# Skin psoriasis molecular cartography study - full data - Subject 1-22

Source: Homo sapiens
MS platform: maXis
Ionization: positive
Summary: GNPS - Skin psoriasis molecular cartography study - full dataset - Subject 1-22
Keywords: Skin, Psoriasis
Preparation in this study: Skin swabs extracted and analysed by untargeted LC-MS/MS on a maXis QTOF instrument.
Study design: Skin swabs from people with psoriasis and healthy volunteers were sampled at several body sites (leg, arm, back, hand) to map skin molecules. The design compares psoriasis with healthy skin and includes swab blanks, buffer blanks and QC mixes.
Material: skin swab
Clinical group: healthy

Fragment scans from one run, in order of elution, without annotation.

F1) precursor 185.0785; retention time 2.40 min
strong (>30%): 185.0799
medium (5-30%): 104.9723 128.9566 141.1253 149.0188 154.0611 160.9702 163.1138 165.0376 167.1102 181.9999

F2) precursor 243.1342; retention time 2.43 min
strong (>30%): 84.0454 127.0972 132.1033 197.1309
medium (5-30%): 86.0950 113.0907 123.0827 129.0188 129.0669 160.0634 198.1199 198.7735 216.0222 219.0470 225.1190 225.2151 241.0044

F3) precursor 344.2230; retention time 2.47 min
strong (>30%): 327.2036 344.2218
medium (5-30%): 89.0588 159.1157 163.0399 177.1057 185.0868 186.0826 230.0654 239.1510 240.0101 279.1024 299.0874 328.1052 328.1960
weak (<5%): 261.0203 327.3919

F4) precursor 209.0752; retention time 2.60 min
strong (>30%): 209.0791
medium (5-30%): 125.9873 162.0111 177.0564
weak (<5%): 155.0477

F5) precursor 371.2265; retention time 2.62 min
strong (>30%): 371.2231
medium (5-30%): 91.0723 129.0584 133.0857 177.1169 222.1428 240.1423 245.1769 247.9565 283.1746 292.0019 297.0796 327.0792 355.0917 355.9343
weak (<5%): 285.9199

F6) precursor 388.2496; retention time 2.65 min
strong (>30%): 371.2291
medium (5-30%): 133.0860 167.0804 177.1056 207.1415 251.0302 283.1620 313.2212 327.2085 351.1229 369.1443 372.2307 388.2501
weak (<5%): 273.0879 371.7499

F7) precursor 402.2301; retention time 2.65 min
strong (>30%): 385.2064 402.2318
medium (5-30%): 103.0387 103.0736 121.0835 133.0847 137.0524 163.0929 177.1109 178.1089 207.1304 232.0843 239.1734 250.1194 358.9815 367.1835 385.4289 386.2083

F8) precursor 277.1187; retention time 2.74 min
strong (>30%): 120.0790 121.1056 123.1166 166.0825 231.1084 249.0261
medium (5-30%): 121.0889 176.1256 211.9566 232.1123 241.1392 248.0546

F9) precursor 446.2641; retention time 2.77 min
strong (>30%): 103.0392 429.2318 446.2586
medium (5-30%): 89.0637 105.0447 133.0924 134.0868 177.1127 219.1178 224.0928 239.1500 241.0364 249.0870 385.0076 389.1140 398.2446 430.2336 431.2447

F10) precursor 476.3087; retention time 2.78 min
strong (>30%): 459.2821
medium (5-30%): 167.0857 185.0724 239.1429 243.0416 280.9967 283.1821 284.9775 300.1206 311.1282 337.1106 356.0985 396.1460 421.6630 442.2690 454.1747 460.2870 461.2800

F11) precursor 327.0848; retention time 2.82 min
strong (>30%): 98.9839 123.0401 147.0471 163.0380 175.0392 177.0526 178.0650 179.1053 189.0522 219.0218 237.1125 266.0583 279.0653 293.2177 325.1591 325.1929
medium (5-30%): 241.1211 291.1827

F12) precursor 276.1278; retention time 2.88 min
strong (>30%): 276.1241
medium (5-30%): 84.9605 97.0094 154.1213 167.0903 173.0677 177.0684 193.9713 206.9781 212.1202 219.0092 235.0856 257.9644 258.1084 259.1189

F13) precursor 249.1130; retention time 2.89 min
strong (>30%): 249.1115
medium (5-30%): 187.0747 234.0888
weak (<5%): 86.0951 131.0868 143.1082 155.0665 157.0650 159.0765 161.0966 167.0643 170.0719 175.0798 189.0956 198.0665 216.0821 218.0954 221.0781

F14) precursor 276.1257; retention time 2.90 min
strong (>30%): 276.1260
medium (5-30%): 133.0136 177.0712 197.0837 212.1092 217.0725 230.1153 234.9478 235.0883 259.1012
weak (<5%): 154.1293

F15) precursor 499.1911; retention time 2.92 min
strong (>30%): 153.0129 165.1399 257.0580 267.1694 274.0477 277.2050 305.1015 311.0879 313.0794 337.1618 350.9327 399.1836 439.1750 497.2240
medium (5-30%): 177.0569 187.8300 225.9411 267.1964

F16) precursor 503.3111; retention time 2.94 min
strong (>30%): 89.0603 133.0847
medium (5-30%): 87.0382 131.0691 134.0899 162.1232 177.1070 185.0753 207.0660 221.1348 295.1731 327.2014 351.0341 382.1554 429.8272 459.2755 485.2108 501.2248

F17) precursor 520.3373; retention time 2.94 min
strong (>30%): 503.3068 520.3328
medium (5-30%): 89.0593 127.0454 133.0871 140.0728 177.1129 191.0942 219.1082 229.9247 261.0807 298.2028 333.1849 353.2367 454.9268 485.2926 504.3093 505.3268

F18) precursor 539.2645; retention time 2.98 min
strong (>30%): 539.2667
medium (5-30%): 177.0999 181.0443 424.4880 482.2574
weak (<5%): 86.0994 131.9700 183.0732 195.0696 219.0968 270.1625 277.1052 342.9323 439.0324 441.9860 480.4946 481.2517 507.5169

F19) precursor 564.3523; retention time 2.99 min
strong (>30%): 547.3237 564.3494
medium (5-30%): 89.0613 177.1104 185.0762 223.1637 265.0715 410.2248 413.1071 429.9380 477.3355 484.2899 515.1593 545.2992 548.3268 549.0222 561.2462 562.2521

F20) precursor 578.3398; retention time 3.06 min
strong (>30%): 578.3436
medium (5-30%): 89.0612 103.0443 147.0604 157.0805 173.0573 176.9664 177.1149 181.0472 197.1161 261.0271 273.0242 314.1509 343.0972 368.1956 371.2228 425.0912 561.3198

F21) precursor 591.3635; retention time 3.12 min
strong (>30%): 591.3650
medium (5-30%): 87.0464 89.0563 133.0876 161.1160 171.1476 175.0928 177.1105 221.1346 221.8967 271.1671 279.1425 306.1487 329.3279 351.1771 352.8480 552.5203 589.2089

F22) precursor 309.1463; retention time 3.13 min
strong (>30%): 309.1440
medium (5-30%): 131.0695 140.0554 155.0634 166.0311 177.1096 181.0623 227.1638 245.1018 252.9978 272.0219 289.0915 290.1684 293.1517 293.2094 307.1274 307.1524
weak (<5%): 297.0289

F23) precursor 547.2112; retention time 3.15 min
strong (>30%): 285.1309 547.2132
medium (5-30%): 228.9164 232.0298 271.0878 286.1272 287.0942 299.0462 301.1078 319.9431 340.9245 395.0531 399.0588 405.2113 443.1909 453.9426 495.3032 544.2137

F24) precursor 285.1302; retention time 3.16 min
strong (>30%): 285.1336
medium (5-30%): 97.0647 125.0617 128.9846 171.1091 179.1420 234.1176 251.1237 275.0826
weak (<5%): 134.9939 266.1928

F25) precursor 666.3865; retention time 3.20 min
strong (>30%): 666.3893
medium (5-30%): 103.0393 133.0849 218.1289 221.1380 240.1255 248.1389 265.1620 292.0920 335.0547 340.9121 363.3109 367.1340 425.2051 435.0329 622.0402 649.3475 650.3617

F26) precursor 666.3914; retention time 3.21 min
strong (>30%): 649.3692 666.3857
medium (5-30%): 113.0595 133.0871 191.0887 207.1212 221.1399 253.0876 323.1469 340.1819 373.1700 383.2030 417.1076 425.0351 501.9319 517.2850 527.3094 663.4437

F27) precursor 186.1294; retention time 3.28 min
strong (>30%): 145.1040 163.1119 180.0184 186.1304
medium (5-30%): 107.0808 123.0743 164.1196 167.2169 177.0192
weak (<5%): 166.1531 166.8856

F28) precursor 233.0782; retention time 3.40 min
strong (>30%): 233.0806
medium (5-30%): 137.0906 179.1015 190.0941

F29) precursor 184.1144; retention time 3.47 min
strong (>30%): 161.0975 184.1143
medium (5-30%): 97.9654 113.9591 141.9562 143.0836 155.0709 159.9633 162.0898 167.1090 177.9734 179.1031

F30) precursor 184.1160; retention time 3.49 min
strong (>30%): 184.1163
medium (5-30%): 100.0513 113.9669 127.0925 143.0889 156.1334 159.9652 161.0984 162.0169 163.1028 179.1152

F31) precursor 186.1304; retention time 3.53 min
strong (>30%): 145.1070 163.1133 164.1159 181.1239 186.1286
medium (5-30%): 75.0270 81.0177 109.0633 140.9965 163.1690
weak (<5%): 165.0141

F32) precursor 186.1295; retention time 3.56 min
strong (>30%): 163.1146 186.1292
medium (5-30%): 93.0366 127.0975 161.9704 164.1220 165.1181 181.0100 181.1218
weak (<5%): 145.0989

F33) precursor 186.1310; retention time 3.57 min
strong (>30%): 163.1160 181.1248 186.1311
medium (5-30%): 84.9594 99.0658 164.1208 170.1142 181.9485

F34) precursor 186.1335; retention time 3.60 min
strong (>30%): 163.1146
medium (5-30%): 83.0827 107.0507 135.0757 145.1073 164.1162 169.0879 181.1250
weak (<5%): 93.0367 113.0576 127.0961 147.1004 162.0126

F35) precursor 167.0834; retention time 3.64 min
strong (>30%): 167.0850
medium (5-30%): 125.0878 127.0506 151.0103 162.0029 165.0734

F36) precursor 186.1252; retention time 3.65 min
strong (>30%): 163.1139 164.1162 186.1291
medium (5-30%): 99.0675 117.0718 127.0919 138.9519 145.1055 171.1805 181.1227 182.1271

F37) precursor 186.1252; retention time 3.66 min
strong (>30%): 145.1070 163.1167
medium (5-30%): 107.0522 117.0740 127.0956 146.0972 159.0109 164.1173 165.1212 169.0979 181.1291
weak (<5%): 125.0612

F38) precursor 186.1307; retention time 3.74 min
strong (>30%): 163.1137 181.1258 186.1312
medium (5-30%): 119.9742 140.0025 142.1559 164.1142
weak (<5%): 145.1039 163.1732 165.1074 180.0192

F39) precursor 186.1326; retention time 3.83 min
strong (>30%): 163.1153 186.1306
medium (5-30%): 75.0259 99.0614 145.1065 159.0753 164.1148 181.1236
weak (<5%): 93.0360 121.0666 169.0027 182.1257

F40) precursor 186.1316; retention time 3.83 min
strong (>30%): 163.1149 181.1248 186.1311
medium (5-30%): 89.0421 93.0371 117.0770 117.9996 120.0476 127.0973 133.1001 139.1076 145.1078 164.1150 168.1220 182.1239

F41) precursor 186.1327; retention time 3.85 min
strong (>30%): 163.1154 181.1232
medium (5-30%): 99.0602 117.9797 127.0948 128.0964 164.1071 165.1118 177.0164 181.0924

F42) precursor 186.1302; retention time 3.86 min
strong (>30%): 163.1149 181.1214 186.1313
medium (5-30%): 99.0640 127.0917 145.1037 146.1022 151.0041 162.0979 180.0149 181.1011 182.1157

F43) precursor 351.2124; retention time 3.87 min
strong (>30%): 351.2160
medium (5-30%): 121.0626 146.0752 183.1000 223.1544 235.1405 238.0943 254.1114 257.2407 295.1595 333.1985 334.1997 349.1992
weak (<5%): 171.1411 335.2119

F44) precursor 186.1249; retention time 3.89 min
strong (>30%): 163.1151
medium (5-30%): 127.0916 145.1044 164.1150 181.1251
weak (<5%): 169.0872 182.1219

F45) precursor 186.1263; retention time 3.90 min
strong (>30%): 163.1131 181.1280
medium (5-30%): 75.0246 93.0356 127.0912 145.1051 164.1209 181.0208
weak (<5%): 94.0358 119.9439 139.0802

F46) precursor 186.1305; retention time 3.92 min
strong (>30%): 145.1032 163.1146 186.1286
medium (5-30%): 146.1036 147.1125 181.1242 182.1263
weak (<5%): 97.9909 107.0527 121.0603 162.0054 165.1257

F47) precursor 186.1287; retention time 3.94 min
strong (>30%): 127.0950 163.1126 181.1255 186.1287
medium (5-30%): 83.0868 89.0446 99.0683 121.0646 145.1055 146.1056 163.9311 164.1203 164.1612 177.0228

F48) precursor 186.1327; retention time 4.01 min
strong (>30%): 163.1131 186.1313
medium (5-30%): 107.0502 127.0925 145.1030 161.0970 164.1166 181.1238

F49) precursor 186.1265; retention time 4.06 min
strong (>30%): 163.1149 186.1303
medium (5-30%): 83.0849 113.0577 127.0920 145.1033 146.1049 146.9690 164.1139 181.1295
weak (<5%): 85.0990 93.0341 117.0714 135.0875 162.1033 165.1143 174.0589 182.1245

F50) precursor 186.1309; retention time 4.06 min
strong (>30%): 163.1135 186.1315
medium (5-30%): 127.0926 145.1041 164.1144 181.1236 181.9545 182.1264
weak (<5%): 117.9832 165.1136 168.1094 177.1290

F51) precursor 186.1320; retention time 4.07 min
strong (>30%): 163.1155 186.1299
medium (5-30%): 95.0167 99.0628 145.1015 164.1205 181.1259
weak (<5%): 75.0257 127.0932 135.0819 157.1363 167.1053 181.9433 182.1289

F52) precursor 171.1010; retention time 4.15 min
strong (>30%): 107.0853 171.1032
medium (5-30%): 93.0674 99.0449 101.0232 111.0428 125.0978 129.9789 135.0749 150.0213 154.0526

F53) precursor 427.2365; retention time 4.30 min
strong (>30%): 131.0754 137.0547 183.0679 192.0914 198.1311 217.1149 217.1430 234.1743 249.0695 261.1857 313.1458 345.1004 360.1958 362.1538 377.1668 389.2674 425.2184
medium (5-30%): 211.0710

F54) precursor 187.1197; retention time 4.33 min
strong (>30%): 163.1155
medium (5-30%): 123.0613 165.1096 181.1248 181.9494 182.0992

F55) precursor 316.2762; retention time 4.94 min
strong (>30%): 280.2654
medium (5-30%): 250.2517 260.2369 262.2505 281.2630 298.2736
weak (<5%): 197.1905 248.2378 251.2527 299.2743

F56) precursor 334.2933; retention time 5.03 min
strong (>30%): 298.2814 316.2846 334.2910
medium (5-30%): 93.0661 141.0925 185.0610 197.0952 219.1019 220.0445 261.1903 298.0926 298.8564 315.1554 317.2036 317.2891 332.1905

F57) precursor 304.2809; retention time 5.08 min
strong (>30%): 304.2822
medium (5-30%): 117.9983 177.1623 268.2615 286.2708 287.1416
weak (<5%): 196.1993 207.1006 256.9990

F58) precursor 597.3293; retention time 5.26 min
strong (>30%): 597.3239
medium (5-30%): 89.0595 125.0935 193.1297 211.0967 222.1163 231.1975 258.1386 289.1768 355.1263 409.2172 437.1897 437.2217 438.1893 438.2205 475.1967 495.1997 595.3445

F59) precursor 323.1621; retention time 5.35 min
strong (>30%): 323.1574
medium (5-30%): 139.0790 175.0819 176.0814 177.0950 178.0965 217.0767 225.0828 252.1297 269.1219 278.8587 281.1046 281.1170 321.3132
weak (<5%): 235.1154 307.2218

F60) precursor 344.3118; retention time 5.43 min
strong (>30%): 308.2930 309.2931 326.3033 344.3111
medium (5-30%): 94.0698 133.1058 192.1660 205.1877 207.2157 225.2198 242.2444 263.2892 271.1834 278.2796 280.2912 325.2626 329.2302 341.1249

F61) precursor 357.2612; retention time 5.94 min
strong (>30%): 357.2574
medium (5-30%): 120.0492 257.0854 327.1968 337.1765 355.3390
weak (<5%): 89.0368 92.9754 185.0973 208.1147 296.2223 307.1982 338.3483 341.2495

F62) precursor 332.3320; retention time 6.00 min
strong (>30%): 332.3279
medium (5-30%): 118.0739 119.0819 120.0897 136.1112 212.2361
weak (<5%): 185.0960 197.0412 207.1282 213.2455 238.0656 243.0462 249.0644 251.0903 268.0733 269.1305

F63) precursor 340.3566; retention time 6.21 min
strong (>30%): 340.3574
medium (5-30%): 171.1105 226.1078 229.1628 261.0454 279.1152 294.3138 296.2893 297.1518 321.2755 324.3304
weak (<5%): 305.7054 322.1552

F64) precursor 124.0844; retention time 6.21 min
strong (>30%): 124.0868
medium (5-30%): 107.0809

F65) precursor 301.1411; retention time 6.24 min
strong (>30%): 301.1438
medium (5-30%): 113.0549 174.1352 199.0619 211.9969 217.0671 229.1824 246.2266 257.1061 275.1748 299.1702
weak (<5%): 257.1434 276.3163

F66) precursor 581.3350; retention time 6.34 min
strong (>30%): 581.3293
medium (5-30%): 117.0899 133.0844 177.1113 283.1673 393.2247 394.2266 395.2294 406.3108 437.2251 579.3254
weak (<5%): 271.0897 357.2429 358.2000 412.2511 522.1909 551.1536 579.3926

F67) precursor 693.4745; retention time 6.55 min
strong (>30%): 693.4785
weak (<5%): 133.0880 137.1281 177.1184 184.0738 222.1331 225.0685 234.0828 251.1409 283.1812 293.0792 341.1870 436.3248 479.2717 491.2878 549.2462 610.0313 673.3493

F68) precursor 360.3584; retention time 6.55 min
strong (>30%): 119.0841 360.3618
medium (5-30%): 91.0556 120.0880 240.2670 260.0613 292.9321 297.3051

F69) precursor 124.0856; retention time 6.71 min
strong (>30%): 124.0863
medium (5-30%): 115.9629

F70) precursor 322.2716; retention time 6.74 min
strong (>30%): 322.2692
medium (5-30%): 98.9831 235.1635

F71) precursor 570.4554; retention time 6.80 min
strong (>30%): 371.2261 570.4600
medium (5-30%): 89.0617 97.0987 111.0820 133.0854 175.0899 177.1081 178.1183 190.0229 227.1241 276.1677 291.2820 372.2282 385.2127 409.2681 450.2958 553.4250

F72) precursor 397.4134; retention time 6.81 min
strong (>30%): 352.3585 397.4109
medium (5-30%): 169.0804 169.1589 183.1025 290.1695 296.2942 311.2080 353.3606 354.3706 395.3715
weak (<5%): 220.1379 338.2656 355.2180

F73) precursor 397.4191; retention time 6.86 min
strong (>30%): 352.3592 397.4149
medium (5-30%): 197.1313 353.3655 354.3734
weak (<5%): 162.1389 211.0941 223.1430 231.9723 237.2227 299.2821 308.3372 356.8699 379.2669 379.3333 395.3086 395.3724 395.8527

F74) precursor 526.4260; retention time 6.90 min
strong (>30%): 509.3996 526.4297
medium (5-30%): 85.1046 89.0566 101.0561 133.0838 177.1137 227.1723 227.2358 271.2662 283.1726 315.2867 316.2868 327.1989 455.2061 491.3900 510.4060 517.4163
